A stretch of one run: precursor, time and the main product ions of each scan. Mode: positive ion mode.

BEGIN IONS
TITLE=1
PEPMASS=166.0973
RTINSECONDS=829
166.0951 100
149.0796 7
148.0857 6
125.1058 6
125.0824 20
124.0868 48
123.0902 7
83.0589 8
80.9449 6
END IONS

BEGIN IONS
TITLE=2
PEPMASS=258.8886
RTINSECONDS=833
257.2563 17
257.1318 11
257.1002 5
245.0617 7
240.2453 8
229.1127 7
214.0530 7
212.1006 9
211.0943 10
208.9065 7
203.0618 7
190.9062 6
189.0475 9
173.1126 14
142.9014 11
90.9756 100
87.9726 27
END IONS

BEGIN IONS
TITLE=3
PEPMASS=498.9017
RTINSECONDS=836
428.9930 10
428.9345 11
427.8046 10
365.2345 19
346.7385 10
327.9575 16
299.1134 13
296.8638 13
290.0790 11
260.8674 10
252.8749 17
243.9454 16
226.9487 100
218.9271 16
185.8876 13
184.8888 25
171.9912 10
160.9613 14
158.9629 56
90.9771 46
82.9442 11
80.9476 13
END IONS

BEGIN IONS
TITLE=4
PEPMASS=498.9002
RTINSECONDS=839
497.3462 8
496.9882 13
432.8378 8
430.9267 11
369.0183 11
362.9325 11
333.8906 7
306.9084 7
297.1650 8
270.9825 8
255.9572 7
243.9345 9
242.9067 14
230.9827 9
227.0525 9
226.9512 100
226.8775 9
216.9219 9
160.9788 10
158.9648 23
90.9756 44
80.9449 10
END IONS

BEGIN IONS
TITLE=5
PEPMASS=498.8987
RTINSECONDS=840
451.0930 17
431.0103 23
430.9286 28
430.8859 17
362.9261 90
341.9698 12
334.8384 14
333.3216 12
294.9398 18
254.9529 11
252.8815 12
242.9340 13
242.8458 11
226.9498 100
216.9248 19
208.8881 12
158.9643 62
135.0266 14
123.0413 13
90.9802 25
87.9727 17
80.9483 17
END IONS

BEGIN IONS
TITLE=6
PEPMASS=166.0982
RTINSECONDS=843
166.0986 100
149.0834 8
149.0597 12
126.1244 9
126.0738 7
125.0852 9
125.0680 8
124.0863 30
107.9661 10
80.9481 22
END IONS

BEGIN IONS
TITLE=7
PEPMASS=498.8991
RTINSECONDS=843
434.9386 10
362.9149 13
348.9497 10
334.9868 9
332.8337 9
298.9725 10
296.8705 16
288.8347 10
282.8150 9
260.9574 9
253.0453 9
236.0500 10
226.9503 100
226.8972 9
216.9198 13
208.9143 10
206.8904 11
198.0184 9
194.9776 10
190.9954 9
158.9632 47
90.9786 26
END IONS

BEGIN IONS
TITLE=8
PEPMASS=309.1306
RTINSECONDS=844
309.1270 100
307.1540 15
288.1093 13
271.8645 14
266.2746 14
252.8657 9
245.1844 6
242.8467 13
240.9642 7
184.8882 7
162.9951 10
158.9622 10
140.9060 18
108.0401 14
107.9402 13
90.9741 26
87.9731 14
82.9417 18
80.9471 9
END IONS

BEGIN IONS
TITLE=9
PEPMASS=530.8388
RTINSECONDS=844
529.2927 11
503.0268 8
484.9992 7
396.9196 7
362.9315 12
326.1676 7
319.8457 7
294.9413 7
290.7889 8
270.1006 11
268.8476 9
258.8167 7
226.9501 100
216.9154 11
208.8708 8
205.9196 9
192.8961 8
184.8867 7
162.9991 8
158.9642 27
155.0169 10
90.9767 26
END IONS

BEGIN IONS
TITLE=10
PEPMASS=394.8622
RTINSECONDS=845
393.2627 6
393.2023 16
374.9958 6
358.1158 10
355.1940 13
325.0220 6
324.9940 9
320.1490 10
266.8595 9
266.8223 10
241.0391 14
226.9494 100
223.9550 8
216.9250 11
206.8907 13
158.9624 42
137.0931 9
134.9989 18
131.1347 7
129.0050 10
90.9742 58
80.9462 7
END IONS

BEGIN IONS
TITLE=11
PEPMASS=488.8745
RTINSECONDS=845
487.3678 15
487.3237 30
429.1823 15
420.8834 32
352.8942 16
352.8206 23
324.8000 21
320.8647 19
316.8547 16
289.0266 16
284.9067 30
228.9507 17
226.9526 98
218.9195 37
216.9206 100
205.0893 14
184.8854 16
176.9729 15
163.0045 15
158.9634 75
113.0227 20
90.9766 31
END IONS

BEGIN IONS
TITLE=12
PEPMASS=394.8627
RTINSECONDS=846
393.2079 6
393.1707 6
354.9751 6
346.8592 6
286.9644 8
269.0059 9
264.8385 12
260.9621 6
244.0866 5
229.0948 8
227.9486 11
226.9507 100
226.0764 7
216.9254 9
208.8899 6
180.0162 5
171.0024 6
158.9632 40
132.9901 6
120.9909 8
107.9635 5
90.9743 12
END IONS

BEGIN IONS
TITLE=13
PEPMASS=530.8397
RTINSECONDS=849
529.0344 6
528.3549 10
442.8148 7
393.0006 6
392.8770 10
362.9214 27
326.8691 10
326.7039 6
315.9626 9
315.0697 6
309.8199 7
270.9764 10
256.9559 7
226.9517 100
223.0674 6
216.9227 12
202.9013 7
158.9609 27
135.0034 10
120.0016 8
104.0076 7
90.9741 24
END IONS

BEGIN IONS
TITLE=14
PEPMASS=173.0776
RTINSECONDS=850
173.0769 100
130.0593 8
END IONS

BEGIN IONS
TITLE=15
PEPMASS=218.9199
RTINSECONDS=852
218.9220 9
217.1291 9
217.0981 18
202.1399 10
178.9501 15
178.1176 9
162.9930 9
144.0586 6
135.9196 12
90.9758 65
82.9446 100
80.9466 19
END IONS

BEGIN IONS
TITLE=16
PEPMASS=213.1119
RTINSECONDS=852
213.1116 100
161.0922 5
154.1008 7
END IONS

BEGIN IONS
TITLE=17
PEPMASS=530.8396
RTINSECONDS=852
462.8814 10
404.9679 11
396.8896 11
379.7860 9
373.1727 16
361.0293 8
329.0014 19
313.9666 10
309.8092 9
296.9464 9
294.9415 12
277.1752 8
270.9690 9
243.9375 8
226.9506 100
159.9684 8
158.9628 26
157.1196 8
154.9713 12
148.9824 8
134.9989 39
90.9753 19
END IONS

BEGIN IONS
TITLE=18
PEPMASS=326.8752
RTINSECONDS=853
310.1448 5
284.9128 7
279.9103 6
261.8934 13
258.8941 5
252.9087 5
245.8372 5
243.8806 13
232.9138 6
216.9228 7
215.0086 6
208.9879 5
189.0098 4
187.8739 5
162.9064 5
158.9628 100
158.8774 5
146.9989 5
135.0041 4
104.0034 5
90.9750 86
87.9782 9
END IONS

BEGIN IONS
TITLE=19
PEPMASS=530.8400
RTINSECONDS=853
464.8675 6
462.8847 6
407.9295 4
396.9148 5
374.1930 5
342.7635 5
327.0690 5
324.0153 6
316.7885 4
297.0699 4
270.9454 6
268.0610 7
258.9573 6
244.9662 5
226.9491 100
196.8637 5
190.9044 4
190.0177 12
167.0047 4
158.9668 7
140.9723 5
138.9048 5
END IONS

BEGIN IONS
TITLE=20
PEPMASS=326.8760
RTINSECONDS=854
325.2072 5
286.9844 6
286.9013 5
285.9132 6
283.9008 9
280.9021 7
263.8888 18
262.1350 8
261.8931 16
261.0821 6
243.8804 14
216.9182 10
210.8872 7
200.8603 7
191.9120 9
190.8968 16
177.0072 6
158.9636 85
147.0519 8
135.0028 6
97.0675 8
90.9761 100
END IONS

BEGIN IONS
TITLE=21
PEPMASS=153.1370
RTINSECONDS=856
153.1379 100
133.9332 5
125.0933 5
112.0945 2
109.9840 2
100.0095 6
END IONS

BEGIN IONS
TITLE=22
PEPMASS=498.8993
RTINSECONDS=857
496.3305 8
457.2797 7
432.8460 8
430.9345 8
430.8857 9
363.9615 7
362.9205 37
342.8692 8
302.8424 8
298.9773 15
294.9147 7
288.9404 8
280.9215 8
232.8984 9
226.9497 100
216.9153 12
204.9863 7
177.0087 9
162.9993 7
158.9646 36
150.0639 9
90.9785 19
END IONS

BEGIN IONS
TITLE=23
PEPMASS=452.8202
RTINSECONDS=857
413.0310 10
409.0022 13
393.2329 9
386.7567 9
335.8533 9
326.8859 12
300.8968 9
286.9870 11
284.9066 12
246.9481 14
226.9507 34
218.9333 14
216.9195 100
184.8868 19
174.9932 13
158.9597 16
148.9336 9
135.0055 11
116.0851 14
90.9742 21
82.9490 16
80.9485 62
END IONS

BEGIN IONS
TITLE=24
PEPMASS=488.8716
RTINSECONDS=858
487.3286 32
420.8867 30
353.0227 9
352.9037 28
324.8086 13
294.9398 8
288.9450 17
284.7617 9
282.8285 9
281.9682 9
275.1616 9
252.8560 11
226.9511 100
218.9195 9
216.9187 25
208.8425 8
206.8708 8
162.9911 12
161.0182 9
98.9182 12
90.9756 32
80.9451 8
END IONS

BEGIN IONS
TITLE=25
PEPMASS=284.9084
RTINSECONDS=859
281.9083 9
280.9078 12
279.9375 6
263.8951 12
261.8943 14
261.8688 6
252.9076 4
242.8432 5
238.8712 6
229.1652 5
228.8906 5
218.9198 17
217.9130 9
216.9222 100
216.8813 6
202.0057 8
163.1078 5
158.9610 7
148.9346 7
90.9755 56
82.9229 4
80.9476 51
END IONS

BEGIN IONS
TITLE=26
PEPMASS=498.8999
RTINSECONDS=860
497.2883 4
496.3469 9
410.9172 4
362.9207 27
361.2388 4
360.1405 5
298.9681 5
294.9272 8
266.8467 5
265.1042 5
251.0623 7
242.8483 5
226.9505 100
226.9009 6
223.0113 5
216.9013 4
208.8901 5
158.9630 27
135.0072 7
101.0701 5
90.9760 21
80.9476 6
END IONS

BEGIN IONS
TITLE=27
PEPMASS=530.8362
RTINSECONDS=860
486.2244 8
470.1852 8
463.0882 9
362.9214 7
334.9031 10
327.3361 7
325.9800 9
315.9582 7
296.9140 7
264.8509 6
258.1707 8
226.9499 100
216.9192 6
208.8856 6
201.0208 10
199.8717 8
164.0038 6
161.0206 7
158.9645 29
148.9853 10
108.9889 10
90.9769 29
END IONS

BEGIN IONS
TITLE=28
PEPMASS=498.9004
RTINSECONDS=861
459.0390 8
457.1077 8
442.1995 9
437.1222 8
430.9058 11
429.1025 13
389.2630 9
382.8333 8
320.0036 8
306.8920 9
270.9770 9
252.8800 10
234.0320 10
233.1535 7
231.9840 9
226.9493 100
216.9224 22
202.9580 9
184.8930 10
167.0076 7
158.9580 22
90.9759 30
END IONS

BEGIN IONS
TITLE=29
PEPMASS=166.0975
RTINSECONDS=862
151.0110 17
148.0885 42
124.0873 100
122.0818 20
109.0375 23
107.9657 25
83.0581 40
END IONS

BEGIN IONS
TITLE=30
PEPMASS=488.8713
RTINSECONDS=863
487.3192 44
486.9847 8
486.3519 10
422.9590 8
420.8873 13
362.9322 8
356.9413 8
352.8976 38
341.7845 13
334.8500 8
319.8589 9
318.8503 8
312.8448 9
226.9493 100
224.0802 10
218.9158 17
216.9205 60
182.8960 8
162.9996 14
158.9625 38
90.9753 28
80.9487 25
END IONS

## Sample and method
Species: Mus musculus
MS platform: maXis
Health: autism spectrum disorder model
Data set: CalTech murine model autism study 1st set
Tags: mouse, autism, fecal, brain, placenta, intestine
